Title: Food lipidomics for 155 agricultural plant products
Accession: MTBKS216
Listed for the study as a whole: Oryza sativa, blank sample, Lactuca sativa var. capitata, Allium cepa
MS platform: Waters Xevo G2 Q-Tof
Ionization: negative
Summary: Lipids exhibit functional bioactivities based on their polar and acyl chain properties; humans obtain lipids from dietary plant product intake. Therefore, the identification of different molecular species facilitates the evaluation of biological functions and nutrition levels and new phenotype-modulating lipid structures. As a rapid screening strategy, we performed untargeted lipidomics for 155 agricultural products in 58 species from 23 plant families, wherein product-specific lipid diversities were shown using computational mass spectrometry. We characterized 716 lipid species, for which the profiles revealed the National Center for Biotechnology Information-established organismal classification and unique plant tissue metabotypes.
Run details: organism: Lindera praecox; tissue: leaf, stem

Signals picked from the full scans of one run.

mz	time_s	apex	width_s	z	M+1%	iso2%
671.453	167	4.4e2	2	-	-	-
528.421	167	2.2e2	2	-	-	-
200.858	167	1.4e2	2	-	-	-
831.483	168	5.3e2	3	-	-	-
462.369	168	2.8e2	2	-	-	-
322.713	168	2.2e2	3	-	-	-
591.255	168	1.7e2	3	-	-	-
438.301	168	3.2e2	2	-	-	-
199.807	168	3.0e2	3	-	-	-
355.322	168	3.0e2	4	-	-	-
839.523	168	2.6e2	2	-	-	-
159.979	168	1.6e2	3	-	-	-
461.365	168	4.9e2	2	-	-	-
261.894	168	2.3e2	2	-	-	-
513.300	168	1.6e2	3	-	-	-
527.409	168	4.9e2	4	-	-	-
849.496	168	1.9e2	2	-	-	-
431.354	169	2.8e2	1	-	-	-
856.547	169	2.6e2	2	-	-	-
255.234	169	2.0e2	2	-	-	-
671.475	169	3.5e2	3	1	66	-
645.409	169	3.4e2	1	1	41	-
182.838	169	1.5e2	2	-	-	-
197.809	170	6.6e2	6	-	-	-
221.839	170	3.4e2	4	-	-	-
431.349	170	3.2e2	2	-	-	-
144.880	170	2.3e2	3	-	-	-
447.089	170	2.5e2	2	-	-	-
545.419	170	2.5e2	2	-	-	-
572.456	170	1.7e2	4	-	-	-
438.295	171	4.3e2	1	-	-	-
121.037	171	2.2e2	5	-	-	-
752.443	171	1.5e2	2	-	-	-
571.437	171	1.4e2	2	-	-	-
219.835	171	6.0e2	1	-	-	-
255.819	171	2.5e2	4	-	-	-
320.719	171	1.9e2	3	-	-	-
159.976	171	2.5e2	3	-	-	-
123.058	171	2.0e2	1	-	-	-
124.050	172	1.5e2	2	-	-	-
